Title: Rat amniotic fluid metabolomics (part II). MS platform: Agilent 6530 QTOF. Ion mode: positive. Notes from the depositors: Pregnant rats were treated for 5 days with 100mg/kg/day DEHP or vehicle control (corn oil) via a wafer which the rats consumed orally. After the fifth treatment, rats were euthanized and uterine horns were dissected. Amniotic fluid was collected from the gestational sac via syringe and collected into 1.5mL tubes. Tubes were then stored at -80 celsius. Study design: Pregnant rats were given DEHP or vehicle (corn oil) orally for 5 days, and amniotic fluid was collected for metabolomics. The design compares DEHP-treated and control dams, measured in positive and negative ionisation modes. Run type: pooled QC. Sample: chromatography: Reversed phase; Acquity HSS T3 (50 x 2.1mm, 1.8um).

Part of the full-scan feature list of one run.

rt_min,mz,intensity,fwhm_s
23.81,376.354,1.9e3,3
23.82,915.738,1.1e4,3
23.82,719.571,7.5e3,4
23.82,263.682,7.0e3,3
23.82,243.168,4.7e3,3
23.82,531.337,3.6e3,3
23.82,689.558,2.9e3,5
23.84,169.123,8.0e3,3
23.84,467.206,3.8e3,22
23.84,210.151,3.5e3,4
23.84,728.556,2.5e3,7
23.84,569.384,4.0e3,3
23.84,493.224,3.3e3,21
23.84,395.224,2.4e3,13
23.84,647.371,1.9e3,4
23.85,754.539,6.4e3,3
23.85,396.746,5.8e3,4
23.85,520.190,3.0e3,22
23.85,295.196,2.5e3,9
23.85,128.980,2.2e3,4
23.86,127.980,6.2e3,5
23.86,397.243,3.8e3,5
23.86,700.580,3.6e3,4
23.87,776.523,3.4e3,4
23.87,701.575,3.2e3,4
23.87,461.191,2.1e3,24
23.87,447.348,2.0e3,7
23.88,146.960,2.8e3,12
23.89,369.763,8.6e3,4
23.89,290.932,2.2e3,18
23.89,384.747,7.3e3,5
23.89,730.541,6.0e3,5
23.89,122.977,2.9e3,71
23.89,753.535,2.5e3,6
23.89,286.931,2.1e3,20
23.90,365.319,4.2e3,4
23.90,363.306,3.1e3,4
23.90,191.022,2.1e3,3
23.90,157.084,2.0e3,41
23.91,133.930,7.1e3,80
